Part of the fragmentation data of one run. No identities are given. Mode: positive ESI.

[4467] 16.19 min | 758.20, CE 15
- pk 758.20 0.245
- pk 429.08 0.211
- pk 355.06 0.317
- pk 341.01 0.377
- pk 283.04 0.228
- pk 282.05 0.250
- pk 281.05 1.000
- pk 221.08 0.239
- pk 207.03 0.231
- pk 147.06 0.231

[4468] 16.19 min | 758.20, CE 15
- pk 758.21 0.377
- pk 415.03 0.157
- pk 355.06 0.182
- pk 342.01 0.185
- pk 341.01 0.363
- pk 282.05 0.179
- pk 281.04 1.000
- pk 266.99 0.186
- pk 221.08 0.135
- pk 147.06 0.277

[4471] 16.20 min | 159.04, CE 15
- pk 159.04 0.687
- pk 130.62 0.434
- pk 123.08 0.928
- pk 121.25 0.614
- pk 118.72 0.482
- pk 117.00 0.626
- pk 115.33 0.506
- pk 84.68 0.578
- pk 64.10 1.000
- pk 58.33 0.518

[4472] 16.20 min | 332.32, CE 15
- pk 332.33 1.000
- pk 261.06 0.099
- pk 241.27 0.095
- pk 240.26 0.653
- pk 219.01 0.138
- pk 201.00 0.152
- pk 190.98 0.106
- pk 156.96 0.108
- pk 122.96 0.116
- pk 91.05 0.283

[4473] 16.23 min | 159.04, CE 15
- pk 159.04 0.631
- pk 142.04 0.631
- pk 141.03 1.000
- pk 78.98 0.842

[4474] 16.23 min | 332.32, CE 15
- pk 332.32 1.000
- pk 241.27 0.217
- pk 240.26 0.301
- pk 219.01 0.124
- pk 201.00 0.067
- pk 189.00 0.116
- pk 164.96 0.073
- pk 138.96 0.080
- pk 138.95 0.102
- pk 91.05 0.233

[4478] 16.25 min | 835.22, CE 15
- pk 835.22 0.973
- pk 430.08 0.526
- pk 358.06 0.419
- pk 357.06 1.000
- pk 356.06 0.964
- pk 355.06 0.807
- pk 281.04 0.843
- pk 268.99 0.401
- pk 221.08 0.739
- pk 73.05 0.428

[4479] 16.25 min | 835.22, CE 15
- pk 835.22 0.843
- pk 358.06 0.345
- pk 357.06 1.000
- pk 356.06 0.524
- pk 355.06 0.765
- pk 283.04 0.412
- pk 282.05 0.398
- pk 281.04 0.723
- pk 221.08 0.632
- pk 147.06 0.386

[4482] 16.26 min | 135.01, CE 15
- pk 121.86 0.427
- pk 120.40 0.340
- pk 114.59 0.447
- pk 114.29 0.563
- pk 105.05 0.349
- pk 104.83 0.349
- pk 104.69 0.592
- pk 97.15 0.495
- pk 90.29 1.000
- pk 53.63 0.388

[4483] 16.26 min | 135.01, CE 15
- pk 50.98 1.000

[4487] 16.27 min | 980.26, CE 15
- pk 980.26 0.462
- pk 503.09 0.199
- pk 429.08 0.352
- pk 356.06 0.274
- pk 355.06 0.504
- pk 341.01 0.249
- pk 282.04 0.241
- pk 281.05 1.000
- pk 221.08 0.529
- pk 147.06 0.223

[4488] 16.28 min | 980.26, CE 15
- pk 980.25 0.381
- pk 503.10 0.255
- pk 429.08 0.210
- pk 415.03 0.190
- pk 355.06 0.678
- pk 341.01 0.264
- pk 281.04 1.000
- pk 221.08 0.462
- pk 207.03 0.207
- pk 147.06 0.205

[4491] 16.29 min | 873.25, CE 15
- pk 839.01 0.761
- pk 735.62 0.409
- pk 559.99 0.562
- pk 450.79 0.409
- pk 433.23 0.386
- pk 399.40 0.665
- pk 394.73 0.790
- pk 182.74 0.608
- pk 122.21 0.426
- pk 117.17 1.000

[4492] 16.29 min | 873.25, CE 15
- pk 819.44 0.585
- pk 789.94 0.576
- pk 644.54 0.644
- pk 634.22 0.441
- pk 582.41 1.000
- pk 554.05 0.585
- pk 500.88 0.661
- pk 490.24 0.602
- pk 364.55 0.466
- pk 349.14 0.458

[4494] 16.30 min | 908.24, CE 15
- pk 908.24 0.669
- pk 430.08 0.456
- pk 429.08 0.504
- pk 357.06 0.465
- pk 356.06 0.390
- pk 355.06 1.000
- pk 342.01 0.413
- pk 341.01 0.653
- pk 281.05 0.663
- pk 221.08 0.617

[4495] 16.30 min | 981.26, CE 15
- pk 981.25 0.304
- pk 431.08 0.170
- pk 430.08 0.250
- pk 429.08 0.361
- pk 355.07 0.203
- pk 341.01 0.569
- pk 282.05 0.192
- pk 281.05 1.000
- pk 222.08 0.142
- pk 221.08 0.492

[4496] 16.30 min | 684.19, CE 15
- pk 684.19 0.264
- pk 431.08 0.239
- pk 429.08 0.260
- pk 355.06 0.476
- pk 342.01 0.262
- pk 341.01 1.000
- pk 281.04 0.392
- pk 267.00 0.286
- pk 207.03 0.385
- pk 147.06 0.420

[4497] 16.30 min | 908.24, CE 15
- pk 908.24 0.922
- pk 431.08 0.734
- pk 430.08 0.907
- pk 429.08 0.694
- pk 357.06 0.498
- pk 356.06 0.986
- pk 355.06 1.000
- pk 341.01 0.759
- pk 281.04 0.699
- pk 221.08 0.937

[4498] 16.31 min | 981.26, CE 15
- pk 981.26 0.387
- pk 429.08 0.466
- pk 355.06 0.544
- pk 342.01 0.403
- pk 341.01 0.653
- pk 282.04 0.376
- pk 281.04 1.000
- pk 221.08 0.522
- pk 207.03 0.385
- pk 147.06 0.311

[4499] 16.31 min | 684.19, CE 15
- pk 430.08 0.128
- pk 429.08 0.176
- pk 355.06 0.140
- pk 342.01 0.175
- pk 341.01 1.000
- pk 281.04 0.156
- pk 266.99 0.137
- pk 221.08 0.164
- pk 207.03 0.316
- pk 147.06 0.119

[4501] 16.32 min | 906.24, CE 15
- pk 906.24 0.565
- pk 430.08 0.307
- pk 429.08 0.825
- pk 356.06 0.285
- pk 355.06 1.000
- pk 341.01 0.996
- pk 281.04 0.423
- pk 266.99 0.319
- pk 221.08 0.575
- pk 207.03 0.305

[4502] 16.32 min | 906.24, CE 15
- pk 906.24 0.450
- pk 430.08 0.345
- pk 429.08 0.965
- pk 356.06 0.397
- pk 355.06 1.000
- pk 342.01 0.372
- pk 341.01 0.978
- pk 281.05 0.659
- pk 221.08 0.761
- pk 207.03 0.298

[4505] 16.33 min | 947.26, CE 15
- pk 796.87 1.000
- pk 773.24 0.573
- pk 761.82 0.573
- pk 656.28 0.709
- pk 623.63 0.624
- pk 442.55 0.598
- pk 348.12 0.556
- pk 261.54 0.556
- pk 236.29 0.649
- pk 203.81 0.556

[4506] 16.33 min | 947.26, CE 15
- pk 947.26 0.735
- pk 689.20 0.598
- pk 675.85 1.000
- pk 671.00 0.412
- pk 636.73 0.539
- pk 608.30 0.510
- pk 589.02 0.647
- pk 439.99 0.412
- pk 429.39 0.637
- pk 400.10 0.402

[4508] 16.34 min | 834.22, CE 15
- pk 834.22 0.617
- pk 357.06 0.256
- pk 357.06 0.342
- pk 356.06 0.832
- pk 355.06 1.000
- pk 341.01 0.305
- pk 281.04 0.617
- pk 266.99 0.478
- pk 221.08 0.818
- pk 207.03 0.248

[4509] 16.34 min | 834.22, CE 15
- pk 834.22 1.000
- pk 357.06 0.776
- pk 356.07 0.389
- pk 356.06 0.340
- pk 355.06 0.904
- pk 283.04 0.598
- pk 281.05 0.956
- pk 267.99 0.319
- pk 221.08 0.799
- pk 207.03 0.315

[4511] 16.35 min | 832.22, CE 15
- pk 832.22 0.236
- pk 357.06 0.158
- pk 356.06 0.297
- pk 355.06 1.000
- pk 341.01 0.277
- pk 282.05 0.218
- pk 281.05 0.693
- pk 267.00 0.220
- pk 221.08 0.338
- pk 207.03 0.135

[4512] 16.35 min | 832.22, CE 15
- pk 832.22 0.306
- pk 415.03 0.189
- pk 357.06 0.209
- pk 356.06 0.487
- pk 355.06 1.000
- pk 341.01 0.292
- pk 281.05 0.668
- pk 266.99 0.191
- pk 221.08 0.351
- pk 147.06 0.150

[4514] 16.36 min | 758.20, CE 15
- pk 415.03 0.140
- pk 355.06 0.271
- pk 342.01 0.186
- pk 341.01 0.430
- pk 326.96 0.163
- pk 282.05 0.337
- pk 281.04 1.000
- pk 221.08 0.226
- pk 207.03 0.204
- pk 147.06 0.207

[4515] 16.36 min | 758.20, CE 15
- pk 758.21 0.289
- pk 503.10 0.250
- pk 341.01 0.326
- pk 326.96 0.140
- pk 283.04 0.113
- pk 282.04 0.226
- pk 281.04 1.000
- pk 266.99 0.130
- pk 221.08 0.167
- pk 147.06 0.169

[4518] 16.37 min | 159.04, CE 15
- pk 147.44 0.958
- pk 134.08 0.563
- pk 117.00 0.592
- pk 116.17 0.690
- pk 99.88 0.563
- pk 93.16 1.000
- pk 82.91 0.563
- pk 78.50 0.549
- pk 62.48 0.944
- pk 50.50 0.662

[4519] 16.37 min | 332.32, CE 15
- pk 332.32 1.000
- pk 268.99 0.083
- pk 261.06 0.106
- pk 240.26 0.623
- pk 219.01 0.155
- pk 194.97 0.137
- pk 164.96 0.120
- pk 138.95 0.386
- pk 122.95 0.268
- pk 91.05 0.375

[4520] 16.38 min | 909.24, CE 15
- pk 909.24 1.000
- pk 430.08 0.493
- pk 357.06 0.822
- pk 356.06 0.538
- pk 355.06 0.684
- pk 343.01 0.702
- pk 341.01 0.658
- pk 281.04 0.562
- pk 221.08 0.882
- pk 207.03 0.489

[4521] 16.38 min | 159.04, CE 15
- pk 159.04 0.033
- pk 144.96 0.066
- pk 141.03 0.094
- pk 130.18 0.042
- pk 115.02 0.042
- pk 103.02 0.090
- pk 86.99 0.061
- pk 80.51 0.032
- pk 80.47 1.000
- pk 75.03 0.063

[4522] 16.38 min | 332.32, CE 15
- pk 332.32 1.000
- pk 261.05 0.083
- pk 240.27 0.688
- pk 219.01 0.111
- pk 156.96 0.131
- pk 138.95 0.252
- pk 136.97 0.105
- pk 122.95 0.113
- pk 91.05 0.149
- pk 84.72 0.711

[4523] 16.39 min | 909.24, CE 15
- pk 909.24 0.956
- pk 431.08 1.000
- pk 430.08 0.534
- pk 356.07 0.533
- pk 355.06 0.708
- pk 342.01 0.555
- pk 341.01 0.882
- pk 281.05 0.752
- pk 221.08 0.678
- pk 207.03 0.605

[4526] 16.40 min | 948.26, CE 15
- pk 908.23 1.000
- pk 907.24 0.691
- pk 906.24 0.499
- pk 832.21 0.539
- pk 811.55 0.443
- pk 780.00 0.443
- pk 580.77 0.560
- pk 580.24 0.392
- pk 160.93 0.524
- pk 83.72 0.392

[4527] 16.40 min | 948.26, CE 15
- pk 907.52 0.465
- pk 815.77 0.781
- pk 812.47 0.693
- pk 564.24 0.763
- pk 484.00 0.553
- pk 459.28 0.597
- pk 411.86 0.772
- pk 402.89 0.649
- pk 272.91 0.518
- pk 113.43 1.000

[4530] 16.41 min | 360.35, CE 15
- pk 360.36 1.000
- pk 360.35 0.334
- pk 336.41 0.330
- pk 274.98 0.193
- pk 268.30 0.252
- pk 192.75 0.224
- pk 192.23 0.218
- pk 114.18 0.187
- pk 105.58 0.184
- pk 65.18 0.202

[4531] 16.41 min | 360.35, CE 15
- pk 360.35 1.000
- pk 347.56 0.156
- pk 272.46 0.207
- pk 268.29 0.900
- pk 220.97 0.210
- pk 159.91 0.129
- pk 157.70 0.218
- pk 147.21 0.717
- pk 124.40 0.164
- pk 91.05 0.330

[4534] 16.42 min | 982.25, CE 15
- pk 982.26 0.586
- pk 431.08 0.317
- pk 430.08 0.363
- pk 429.08 0.418
- pk 357.06 0.316
- pk 355.06 0.591
- pk 341.01 0.319
- pk 282.05 0.385
- pk 281.05 1.000
- pk 221.08 0.480

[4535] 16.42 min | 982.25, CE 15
- pk 982.26 0.749
- pk 431.08 0.251
- pk 430.08 0.328
- pk 429.08 0.396
- pk 356.06 0.288
- pk 355.06 0.603
- pk 341.01 0.579
- pk 281.04 1.000
- pk 221.08 0.546
- pk 147.06 0.312

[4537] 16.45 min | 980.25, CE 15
- pk 980.26 0.289
- pk 503.10 0.232
- pk 430.08 0.255
- pk 429.08 0.452
- pk 355.06 0.590
- pk 341.01 0.580
- pk 282.05 0.223
- pk 281.05 1.000
- pk 221.08 0.648
- pk 207.03 0.260

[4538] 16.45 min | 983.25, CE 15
- pk 983.25 0.831
- pk 429.08 0.236
- pk 355.06 0.552
- pk 343.01 0.269
- pk 341.01 0.450
- pk 283.04 0.297
- pk 282.05 0.443
- pk 281.05 1.000
- pk 221.08 0.569
- pk 207.03 0.292

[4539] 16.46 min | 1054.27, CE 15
- pk 1054.27 0.406
- pk 429.08 0.343
- pk 356.06 0.305
- pk 355.06 1.000
- pk 341.01 0.170
- pk 282.05 0.265
- pk 281.05 0.678
- pk 266.99 0.177
- pk 221.08 0.630
- pk 147.06 0.134

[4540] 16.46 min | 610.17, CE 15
- pk 610.17 0.180
- pk 400.98 0.313
- pk 356.06 0.151
- pk 355.06 1.000
- pk 326.95 0.175
- pk 281.04 0.351
- pk 266.99 0.388
- pk 221.08 0.452
- pk 207.03 0.164
- pk 147.06 0.164

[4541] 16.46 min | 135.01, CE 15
- pk 127.97 0.857
- pk 65.31 0.857
- pk 60.56 1.000
- pk 50.02 0.835

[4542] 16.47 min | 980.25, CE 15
- pk 980.26 0.565
- pk 430.08 0.218
- pk 429.08 0.433
- pk 356.06 0.222
- pk 355.06 0.710
- pk 341.01 0.471
- pk 282.05 0.256
- pk 281.05 1.000
- pk 221.08 0.496
- pk 207.03 0.316

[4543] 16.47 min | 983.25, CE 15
- pk 983.26 0.993
- pk 429.08 0.438
- pk 356.06 0.567
- pk 355.06 0.530
- pk 342.01 0.460
- pk 341.01 0.707
- pk 283.04 0.711
- pk 282.05 0.641
- pk 281.05 1.000
- pk 221.08 0.529

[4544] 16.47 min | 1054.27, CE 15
- pk 1054.27 0.454
- pk 503.10 0.188
- pk 429.08 0.212
- pk 415.03 0.211
- pk 356.06 0.424
- pk 355.06 1.000
- pk 341.01 0.326
- pk 281.04 0.750
- pk 221.08 0.556
- pk 207.03 0.287

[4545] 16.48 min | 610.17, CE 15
- pk 400.98 0.249
- pk 357.06 0.148
- pk 356.07 0.138
- pk 355.06 1.000
- pk 326.96 0.175
- pk 281.04 0.224
- pk 267.99 0.165
- pk 266.99 0.541
- pk 222.48 0.120
- pk 221.08 0.306

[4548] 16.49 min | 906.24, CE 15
- pk 906.24 0.460
- pk 430.08 0.410
- pk 429.08 0.901
- pk 356.06 0.319
- pk 355.06 1.000
- pk 341.01 0.894
- pk 281.05 0.642
- pk 266.99 0.366
- pk 221.08 0.705
- pk 207.03 0.359

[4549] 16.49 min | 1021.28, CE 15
- pk 1021.28 1.000
- pk 906.24 0.819
- pk 857.43 0.556
- pk 720.73 0.778
- pk 713.34 0.583
- pk 608.71 0.875
- pk 552.15 0.625
- pk 377.63 0.625
- pk 352.75 0.667
- pk 281.38 0.569

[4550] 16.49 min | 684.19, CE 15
- pk 431.08 0.283
- pk 430.09 0.242
- pk 429.08 0.583
- pk 342.01 0.442
- pk 341.01 1.000
- pk 281.05 0.249
- pk 266.99 0.306
- pk 221.08 0.489
- pk 207.03 0.242
- pk 147.06 0.215

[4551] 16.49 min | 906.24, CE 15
- pk 906.24 0.472
- pk 430.08 0.380
- pk 429.08 0.864
- pk 356.06 0.322
- pk 355.06 1.000
- pk 342.01 0.214
- pk 341.01 0.780
- pk 281.05 0.579
- pk 221.08 0.565
- pk 207.03 0.326

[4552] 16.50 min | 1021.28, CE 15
- pk 1021.30 0.466
- pk 908.24 0.466
- pk 799.03 0.302
- pk 779.83 0.336
- pk 674.13 0.319
- pk 659.07 0.267
- pk 486.04 0.345
- pk 356.53 0.310
- pk 156.67 0.715
- pk 136.08 1.000

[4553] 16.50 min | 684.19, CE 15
- pk 430.08 0.158
- pk 429.08 0.289
- pk 343.01 0.174
- pk 342.01 0.355
- pk 341.01 1.000
- pk 281.04 0.198
- pk 266.99 0.204
- pk 221.08 0.217
- pk 207.03 0.261
- pk 147.06 0.226

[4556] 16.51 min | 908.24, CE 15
- pk 908.24 0.918
- pk 431.08 0.807
- pk 430.08 0.684
- pk 429.08 0.572
- pk 356.06 0.724
- pk 355.06 0.940
- pk 342.01 0.832
- pk 341.01 0.678
- pk 281.05 0.919
- pk 221.08 1.000

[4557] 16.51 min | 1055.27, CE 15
- pk 1055.27 0.790
- pk 431.08 0.192
- pk 429.08 0.287
- pk 356.06 0.460
- pk 355.06 1.000
- pk 341.01 0.491
- pk 282.05 0.234
- pk 281.05 0.933
- pk 221.08 0.564
- pk 147.06 0.188

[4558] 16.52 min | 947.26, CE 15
- pk 944.15 0.548
- pk 940.90 0.596
- pk 757.95 0.654
- pk 607.10 0.539
- pk 442.17 0.394
- pk 442.02 1.000
- pk 391.02 0.375
- pk 349.09 0.385
- pk 167.56 0.365
- pk 84.07 0.789

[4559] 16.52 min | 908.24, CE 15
- pk 908.24 0.986
- pk 430.08 0.648
- pk 429.08 0.829
- pk 357.06 0.718
- pk 356.06 0.793
- pk 355.06 0.808
- pk 342.01 0.652
- pk 341.01 1.000
- pk 281.04 0.865
- pk 221.08 0.958

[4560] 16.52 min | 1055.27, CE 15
- pk 1055.28 0.507
- pk 429.08 0.327
- pk 356.06 0.385
- pk 355.06 1.000
- pk 341.01 0.397
- pk 282.04 0.327
- pk 281.05 0.757
- pk 281.04 0.258
- pk 221.08 0.570
- pk 207.03 0.211

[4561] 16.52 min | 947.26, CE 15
- pk 684.44 0.778
- pk 684.30 0.489
- pk 607.83 0.489
- pk 602.17 0.733
- pk 443.48 0.689
- pk 429.08 0.600
- pk 391.22 1.000
- pk 281.05 0.511
- pk 223.03 0.711
- pk 71.63 0.689

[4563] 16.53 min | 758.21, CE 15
- pk 758.20 0.327
- pk 503.09 0.155
- pk 355.06 0.179
- pk 342.01 0.157
- pk 341.01 0.395
- pk 282.05 0.283
- pk 281.05 1.000
- pk 221.08 0.244
- pk 207.03 0.201
- pk 147.06 0.175

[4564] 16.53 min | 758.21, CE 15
- pk 758.21 0.313
- pk 429.08 0.171
- pk 417.02 0.156
- pk 355.06 0.273
- pk 341.02 0.189
- pk 341.01 0.213
- pk 326.96 0.154
- pk 282.05 0.206
- pk 281.05 1.000
- pk 221.08 0.290

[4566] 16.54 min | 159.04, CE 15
- pk 146.46 0.544
- pk 143.65 0.750
- pk 133.27 0.544
- pk 132.74 0.985
- pk 124.33 0.794
- pk 115.23 0.824
- pk 93.24 1.000
- pk 91.93 0.574
- pk 73.76 0.735
- pk 67.36 0.734

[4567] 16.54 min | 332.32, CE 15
- pk 332.32 1.000
- pk 261.06 0.080
- pk 241.27 0.061
- pk 240.26 0.503
- pk 219.01 0.094
- pk 194.97 0.054
- pk 190.98 0.130
- pk 162.98 0.069
- pk 138.95 0.280
- pk 91.05 0.225

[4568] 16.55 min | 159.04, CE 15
- pk 159.04 0.483
- pk 131.01 0.517
- pk 127.02 0.552
- pk 120.27 0.655
- pk 115.02 0.724
- pk 87.03 0.655
- pk 62.99 1.000

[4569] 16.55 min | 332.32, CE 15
- pk 332.32 1.000
- pk 278.83 0.035
- pk 255.05 0.034
- pk 242.27 0.055
- pk 241.27 0.109
- pk 240.26 0.543
- pk 156.96 0.062
- pk 138.95 0.151
- pk 91.05 0.196
- pk 78.99 0.060

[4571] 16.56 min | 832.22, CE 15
- pk 832.22 0.420
- pk 415.02 0.175
- pk 356.06 0.478
- pk 355.06 1.000
- pk 341.01 0.401
- pk 281.04 0.660
- pk 266.99 0.446
- pk 221.08 0.396
- pk 207.03 0.203
- pk 147.06 0.324

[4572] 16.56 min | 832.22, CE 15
- pk 832.22 0.373
- pk 356.07 0.229
- pk 355.06 1.000
- pk 282.05 0.195
- pk 281.04 0.447
- pk 267.00 0.163
- pk 221.08 0.300
- pk 207.03 0.235
- pk 147.06 0.187
- pk 146.78 0.185

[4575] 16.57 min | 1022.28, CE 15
- pk 1022.28 0.580
- pk 983.25 0.325
- pk 982.25 0.348
- pk 981.25 0.908
- pk 980.25 1.000
- pk 953.69 0.365
- pk 641.80 0.230
- pk 533.05 0.290
- pk 462.06 0.287
- pk 328.88 0.296

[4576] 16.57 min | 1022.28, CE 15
- pk 1022.28 1.000
- pk 967.24 0.517
- pk 918.58 0.689
- pk 624.96 0.426
- pk 559.66 0.508
- pk 550.33 0.580
- pk 517.37 0.444
- pk 480.01 0.462
- pk 433.98 0.698
- pk 385.86 0.725

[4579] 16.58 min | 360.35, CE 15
- pk 360.35 1.000
- pk 342.05 0.203
- pk 308.73 0.144
- pk 268.30 0.172
- pk 221.60 0.238
- pk 206.53 0.153
- pk 131.94 0.217
- pk 91.05 0.398
- pk 63.58 0.134
- pk 59.55 0.172

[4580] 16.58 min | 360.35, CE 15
- pk 360.36 1.000
- pk 351.03 0.199
- pk 345.13 0.105
- pk 279.13 0.127
- pk 269.30 0.137
- pk 262.83 0.187
- pk 244.12 0.130
- pk 208.56 0.105
- pk 205.98 0.102
- pk 163.95 0.115

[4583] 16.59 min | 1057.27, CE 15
- pk 1057.27 0.464
- pk 981.26 0.425
- pk 980.26 0.445
- pk 357.06 0.636
- pk 356.06 0.777
- pk 355.06 0.982
- pk 282.04 0.447
- pk 281.05 1.000
- pk 222.08 0.418
- pk 221.08 0.721

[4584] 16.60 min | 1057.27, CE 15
- pk 1057.27 0.919
- pk 357.06 0.626
- pk 356.06 0.559
- pk 355.06 1.000
- pk 343.01 0.264
- pk 341.01 0.406
- pk 282.05 0.415
- pk 281.04 0.729
- pk 221.08 0.775
- pk 207.03 0.280

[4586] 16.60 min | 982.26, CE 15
- pk 982.26 1.000
- pk 430.08 0.298
- pk 429.08 0.373
- pk 356.06 0.337
- pk 355.06 0.554
- pk 341.01 0.534
- pk 282.04 0.437
- pk 281.05 0.921
- pk 221.08 0.649
- pk 207.03 0.330

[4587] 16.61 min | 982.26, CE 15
- pk 982.26 0.583
- pk 431.08 0.254
- pk 429.08 0.251
- pk 356.06 0.273
- pk 355.06 0.413
- pk 341.01 0.555
- pk 283.04 0.223
- pk 282.04 0.272
- pk 281.05 1.000
- pk 221.08 0.335

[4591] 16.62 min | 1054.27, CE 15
- pk 1054.27 0.518
- pk 503.10 0.168
- pk 429.08 0.297
- pk 415.03 0.194
- pk 355.06 1.000
- pk 341.01 0.334
- pk 281.05 0.859
- pk 221.08 0.669
- pk 207.03 0.200
- pk 147.06 0.182

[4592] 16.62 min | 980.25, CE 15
- pk 980.26 0.430
- pk 503.10 0.219
- pk 429.08 0.456
- pk 355.06 0.560
- pk 342.01 0.187
- pk 341.01 0.548
- pk 282.05 0.258
- pk 281.04 1.000
- pk 221.08 0.496
- pk 207.03 0.192

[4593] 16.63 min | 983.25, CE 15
- pk 983.26 0.527
- pk 983.25 0.440
- pk 429.08 0.524
- pk 357.06 0.491
- pk 355.06 0.702
- pk 341.01 0.566
- pk 283.04 0.568
- pk 282.05 0.617
- pk 281.04 1.000
- pk 221.08 0.930

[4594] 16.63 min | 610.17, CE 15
- pk 610.17 0.166
- pk 415.03 0.140
- pk 400.97 0.289
- pk 357.06 0.159
- pk 356.06 0.267
- pk 355.06 1.000
- pk 281.04 0.310
- pk 266.99 0.369
- pk 221.08 0.390
- pk 147.06 0.181

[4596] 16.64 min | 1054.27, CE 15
- pk 1054.27 0.205
- pk 503.10 0.172
- pk 429.08 0.378
- pk 356.06 0.328
- pk 355.06 1.000
- pk 341.01 0.294
- pk 281.05 0.752
- pk 222.08 0.163
- pk 221.08 0.473
- pk 207.03 0.259

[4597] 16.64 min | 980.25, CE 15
- pk 980.25 0.441
- pk 503.09 0.242
- pk 429.08 0.522
- pk 355.06 0.505
- pk 342.01 0.209
- pk 341.01 0.634
- pk 282.05 0.259
- pk 281.05 1.000
- pk 221.08 0.429
- pk 207.03 0.235

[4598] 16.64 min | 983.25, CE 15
- pk 983.25 0.892
- pk 431.08 0.342
- pk 430.08 0.385
- pk 429.08 0.358
- pk 355.06 0.777
- pk 341.01 0.335
- pk 283.04 0.280
- pk 282.05 0.592
- pk 281.04 1.000
- pk 221.08 0.521

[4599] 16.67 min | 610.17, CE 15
- pk 610.17 0.251
- pk 400.98 0.411
- pk 357.06 0.441
- pk 356.06 0.602
- pk 355.06 1.000
- pk 281.05 0.432
- pk 267.99 0.256
- pk 266.99 0.802
- pk 221.08 0.621
- pk 147.06 0.356

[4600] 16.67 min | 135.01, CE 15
- pk 82.53 1.000

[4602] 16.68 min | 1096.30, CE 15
- pk 1057.26 0.424
- pk 1056.28 0.464
- pk 1056.26 0.636
- pk 1055.28 1.000
- pk 1054.26 0.997
- pk 982.26 0.624
- pk 981.25 0.898
- pk 980.24 0.481
- pk 907.23 0.455
- pk 351.56 0.417

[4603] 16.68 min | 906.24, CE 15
- pk 906.23 0.580
- pk 431.08 0.283
- pk 430.08 0.259
- pk 429.08 0.752
- pk 355.06 0.626
- pk 355.06 0.358
- pk 341.01 1.000
- pk 281.04 0.494
- pk 221.08 0.524
- pk 207.03 0.295

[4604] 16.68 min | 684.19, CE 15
- pk 684.18 0.239
- pk 431.08 0.163
- pk 429.08 0.744
- pk 343.01 0.293
- pk 342.01 0.373
- pk 341.01 1.000
- pk 281.05 0.220
- pk 266.99 0.229
- pk 221.08 0.382
- pk 207.03 0.380

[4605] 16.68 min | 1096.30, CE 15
- pk 1096.30 1.000
- pk 1096.27 0.356
- pk 846.43 0.251
- pk 780.57 0.316
- pk 711.81 0.446
- pk 676.54 0.324
- pk 649.30 0.292
- pk 303.46 0.349
- pk 171.14 0.292
- pk 122.73 0.519

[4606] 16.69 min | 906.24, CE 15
- pk 906.24 0.728
- pk 430.08 0.327
- pk 429.08 0.941
- pk 356.06 0.377
- pk 355.06 0.989
- pk 341.01 1.000
- pk 281.05 0.543
- pk 266.99 0.291
- pk 221.08 0.617
- pk 207.03 0.220

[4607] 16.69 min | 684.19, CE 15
- pk 429.08 0.479
- pk 355.06 0.378
- pk 343.01 0.216
- pk 341.01 1.000
- pk 324.98 0.214
- pk 281.04 0.246
- pk 266.99 0.281
- pk 263.36 0.270
- pk 221.08 0.388
- pk 207.03 0.391

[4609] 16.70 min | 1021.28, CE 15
- pk 1021.29 0.382
- pk 983.24 0.329
- pk 982.25 0.369
- pk 981.25 1.000
- pk 980.25 0.802
- pk 887.50 0.277
- pk 780.42 0.315
- pk 647.58 0.311
- pk 562.49 0.290
- pk 292.40 0.264

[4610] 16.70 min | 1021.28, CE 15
- pk 938.37 0.646
- pk 871.67 0.677
- pk 772.75 1.000
- pk 600.14 0.631
- pk 593.29 0.708
- pk 523.53 0.600
- pk 442.17 0.892
- pk 403.69 0.584
- pk 279.75 0.754
- pk 141.16 0.831

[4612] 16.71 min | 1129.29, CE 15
- pk 1129.29 0.808
- pk 1055.27 0.344
- pk 431.08 0.333
- pk 429.08 1.000
- pk 356.06 0.647
- pk 355.06 0.833
- pk 355.06 0.322
- pk 341.01 0.786
- pk 281.05 0.764
- pk 221.08 0.803

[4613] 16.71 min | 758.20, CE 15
- pk 758.20 0.194
- pk 503.10 0.404
- pk 429.08 0.284
- pk 342.01 0.250
- pk 341.01 0.663
- pk 326.96 0.228
- pk 282.04 0.453
- pk 281.04 1.000
- pk 221.08 0.356
- pk 147.06 0.180

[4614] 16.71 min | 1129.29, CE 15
- pk 1129.29 0.813
- pk 430.08 0.319
- pk 429.08 0.714
- pk 356.06 0.264
- pk 355.06 1.000
- pk 341.01 0.550
- pk 281.05 0.802
- pk 266.99 0.280
- pk 221.08 0.619
- pk 207.03 0.401

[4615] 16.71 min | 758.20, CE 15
- pk 758.20 0.195
- pk 429.08 0.182
- pk 415.03 0.185
- pk 355.06 0.141
- pk 341.01 0.343
- pk 282.05 0.265
- pk 281.04 1.000
- pk 221.08 0.193
- pk 207.03 0.167
- pk 147.06 0.152

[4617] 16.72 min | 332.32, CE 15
- pk 332.32 1.000
- pk 271.83 0.102
- pk 241.27 0.252
- pk 240.27 0.204
- pk 240.26 0.409
- pk 162.98 0.080
- pk 138.95 0.190
- pk 138.95 0.099
- pk 122.95 0.102
- pk 91.05 0.346

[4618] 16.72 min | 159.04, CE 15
- pk 151.88 0.404
- pk 145.03 1.000
- pk 131.02 0.456
- pk 127.02 0.263
- pk 111.02 0.246
- pk 103.02 0.456
- pk 102.04 0.316
- pk 101.00 0.790
- pk 85.01 0.263
- pk 73.93 0.451

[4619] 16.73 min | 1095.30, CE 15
- pk 1095.29 0.634
- pk 946.52 0.488
- pk 745.20 0.756
- pk 695.05 0.537
- pk 659.91 1.000
- pk 620.71 0.488
- pk 461.34 0.549
- pk 436.17 0.537
- pk 321.62 0.951
- pk 96.09 0.659

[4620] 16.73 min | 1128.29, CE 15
- pk 1128.29 0.426
- pk 430.08 0.233
- pk 429.08 0.470
- pk 415.02 0.194
- pk 356.06 0.233
- pk 355.06 1.000
- pk 341.01 0.447
- pk 281.04 0.808
- pk 221.08 0.670
- pk 207.03 0.206

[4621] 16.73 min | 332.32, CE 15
- pk 332.33 1.000
- pk 261.06 0.163
- pk 241.27 0.296
- pk 240.26 0.418
- pk 217.30 0.037
- pk 194.97 0.041
- pk 172.89 0.043
- pk 156.96 0.041
- pk 138.95 0.097
- pk 91.05 0.493

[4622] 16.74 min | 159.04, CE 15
- pk 117.00 1.000
- pk 115.02 0.375
- pk 87.02 0.547
- pk 77.00 0.266
- pk 62.99 0.391

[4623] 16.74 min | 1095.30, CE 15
- pk 1095.29 0.889
- pk 1085.21 1.000
- pk 1029.44 0.519
- pk 1009.25 0.519
- pk 998.03 0.704
- pk 953.54 0.352
- pk 752.80 0.352
- pk 595.13 0.537
- pk 461.13 0.926
- pk 236.49 0.481

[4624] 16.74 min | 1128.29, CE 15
- pk 1128.29 0.334
- pk 431.08 0.182
- pk 429.08 0.591
- pk 357.06 0.152
- pk 356.06 0.260
- pk 355.06 1.000
- pk 341.01 0.515
- pk 282.05 0.161
- pk 281.04 0.499
- pk 221.08 0.655

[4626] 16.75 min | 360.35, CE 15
- pk 360.35 1.000
- pk 277.88 0.267
- pk 268.30 0.657
- pk 240.78 0.211
- pk 213.44 0.263
- pk 149.01 0.516
- pk 104.49 0.281
- pk 85.62 0.232
- pk 71.04 0.218
- pk 59.65 0.211

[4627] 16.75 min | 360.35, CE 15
- pk 360.36 0.703
- pk 360.35 1.000
- pk 348.64 0.213
- pk 345.63 0.162
- pk 324.39 0.105
- pk 319.73 0.111
- pk 268.31 0.126
- pk 268.30 0.138
- pk 268.29 0.182
- pk 64.62 0.174

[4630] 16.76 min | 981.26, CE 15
- pk 981.26 0.518
- pk 429.08 0.474
- pk 355.06 0.448
- pk 342.01 0.280
- pk 341.01 0.615
- pk 282.05 0.359
- pk 281.04 1.000
- pk 221.08 0.507
- pk 207.03 0.334
- pk 147.06 0.204

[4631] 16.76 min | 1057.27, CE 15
- pk 1057.27 0.944
- pk 357.06 0.588
- pk 356.06 0.473
- pk 355.06 1.000
- pk 341.01 0.351
- pk 283.04 0.363
- pk 282.05 0.373
- pk 281.05 0.800
- pk 221.08 0.667
- pk 207.03 0.385

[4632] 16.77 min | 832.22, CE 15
- pk 832.22 0.200
- pk 356.06 0.230
- pk 355.06 1.000
- pk 341.01 0.334
- pk 282.05 0.234
- pk 281.05 0.895
- pk 266.99 0.210
- pk 221.08 0.424
- pk 207.03 0.248
- pk 73.05 0.211

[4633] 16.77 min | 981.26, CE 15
- pk 981.26 0.436
- pk 430.08 0.276
- pk 429.08 0.514
- pk 355.06 0.572
- pk 342.01 0.256
- pk 341.01 0.604
- pk 282.05 0.214
- pk 281.05 1.000
- pk 221.08 0.483
- pk 207.03 0.302

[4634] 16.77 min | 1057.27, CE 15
- pk 1057.27 0.783
- pk 357.06 0.403
- pk 356.06 0.440
- pk 355.06 1.000
- pk 341.01 0.245
- pk 283.04 0.211
- pk 282.05 0.324
- pk 281.04 0.680
- pk 221.08 0.460
- pk 207.03 0.215

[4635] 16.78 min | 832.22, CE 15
- pk 832.23 0.271
- pk 357.06 0.203
- pk 356.06 0.482
- pk 356.06 0.195
- pk 355.06 1.000
- pk 282.05 0.219
- pk 281.05 0.663
- pk 266.99 0.343
- pk 221.08 0.295
- pk 207.03 0.178

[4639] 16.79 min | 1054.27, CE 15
- pk 1054.27 0.464
- pk 429.08 0.286
- pk 356.06 0.277
- pk 355.06 1.000
- pk 341.01 0.476
- pk 282.05 0.188
- pk 281.04 0.776
- pk 266.99 0.170
- pk 221.08 0.610
- pk 207.03 0.254

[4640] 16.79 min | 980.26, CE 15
- pk 980.26 0.477
- pk 503.10 0.286
- pk 429.08 0.592
- pk 415.03 0.176
- pk 356.06 0.206
- pk 355.06 0.492
- pk 341.01 0.676
- pk 281.05 1.000
- pk 221.08 0.468
- pk 207.03 0.235

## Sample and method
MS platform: Waters SYNAPT G2-S
